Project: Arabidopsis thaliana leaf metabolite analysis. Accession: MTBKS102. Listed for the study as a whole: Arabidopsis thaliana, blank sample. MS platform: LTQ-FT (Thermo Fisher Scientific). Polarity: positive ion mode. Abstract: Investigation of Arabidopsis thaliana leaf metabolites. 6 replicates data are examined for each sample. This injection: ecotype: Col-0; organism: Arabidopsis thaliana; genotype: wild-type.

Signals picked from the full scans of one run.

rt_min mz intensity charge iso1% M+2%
9.52 914.099 9.3e3 - - -
9.52 460.025 7.9e3 - - -
9.53 946.051 4.0e4 1 40 -
9.53 438.060 3.0e4 - - -
9.53 913.049 3.0e4 - - -
9.53 817.129 2.3e4 - - -
9.53 1028.940 2.2e4 2 111 -
9.53 929.023 1.9e4 - - -
9.53 899.064 1.9e4 - - -
9.55 892.131 3.8e4 - - -
9.55 897.086 3.1e4 - - -
9.55 396.055 2.0e4 - - -
9.55 913.067 1.5e4 - - -
9.55 276.003 1.0e4 - - -
9.56 1118.722 3.7e4 1 70 28
9.56 476.002 2.3e4 - - -
9.56 358.102 1.9e4 - - -
9.56 502.116 1.7e4 - - -
9.58 930.078 4.2e4 - - -
9.58 951.006 1.9e4 - - -
9.58 517.029 1.8e4 - - -
9.58 935.032 1.4e4 - - -
9.61 460.043 1.2e4 - - -
9.62 462.033 6.9e3 - - -
9.62 1101.642 6.2e3 - - -
9.64 311.995 2.1e4 - - -
9.64 1123.623 8.7e3 - - -
9.66 1139.652 2.5e4 - - -
9.66 236.184 2.0e4 - - -
9.66 249.206 1.9e4 - - -
9.66 609.290 1.1e4 - - -
9.70 424.106 1.1e4 - - -
9.72 311.001 9.1e3 - - -
9.73 376.039 4.5e4 1 24 -
9.79 249.206 1.4e4 - - -
9.82 308.021 1.7e4 - - -
9.82 210.061 1.1e4 - - -
9.84 311.995 1.8e4 - - -
9.84 423.008 1.4e4 - - -
9.85 1103.702 2.4e4 - - -
9.85 611.287 9.3e3 - - -
9.87 599.057 1.1e4 - - -
9.88 215.016 1.7e4 - - -
9.92 810.387 6.3e3 - - -
9.93 407.030 1.6e4 - - -
9.93 423.008 1.3e4 - - -
9.93 236.184 1.0e4 - - -
9.95 404.035 2.8e4 - - -
9.95 215.016 1.5e4 - - -
9.96 308.021 4.0e4 2 27 -
9.96 953.441 1.3e4 - - -
9.96 438.986 1.2e4 - - -
9.96 210.060 1.1e4 - - -
9.98 409.019 4.2e4 - - -
9.98 210.061 2.8e4 - - -
9.98 407.043 2.0e4 - - -
9.98 230.990 1.4e4 - - -
9.99 540.612 2.1e4 3 95 -
10.01 210.061 1.8e4 - - -
10.01 236.184 1.6e4 - - -
10.01 249.206 1.4e4 - - -
10.01 377.042 1.3e4 - - -
10.04 859.973 1.2e4 - - -
10.05 215.017 1.0e4 - - -
10.07 609.290 8.6e3 - - -
10.08 249.206 1.8e4 - - -
10.08 425.105 1.4e4 - - -
10.08 1101.643 8.0e3 - - -
10.08 309.004 7.9e3 - - -
10.10 332.133 1.4e4 - - -
10.11 540.946 1.8e4 - - -
10.11 376.042 8.8e3 - - -
10.13 332.134 2.6e4 - - -
10.13 1123.711 6.7e3 - - -
10.16 424.093 5.9e3 - - -
10.18 378.039 6.8e3 - - -
10.28 1126.686 7.4e3 - - -
10.28 611.287 7.3e3 - - -
10.30 249.206 1.7e4 - - -
10.30 609.292 1.2e4 - - -
10.30 1140.655 1.1e4 - - -
10.32 308.001 3.6e4 - - -
10.32 376.031 3.5e3 - - -
10.36 810.385 5.9e3 - - -
10.38 1139.651 2.0e4 - - -
10.38 311.001 7.9e3 - - -
10.45 366.096 1.1e4 - - -
10.47 309.998 4.3e4 - - -
10.49 552.051 6.2e3 - - -
10.49 378.039 4.3e3 - - -
10.52 1146.754 7.3e3 - - -
10.55 235.185 4.1e3 - - -
10.55 380.039 3.8e3 - - -
10.56 310.001 1.1e4 - - -
10.56 1126.687 8.3e3 - - -
10.56 1124.624 6.6e3 - - -
10.58 236.184 1.8e4 - - -
10.59 309.004 1.3e4 - - -
10.62 210.061 1.2e4 - - -
10.62 236.185 1.1e4 - - -
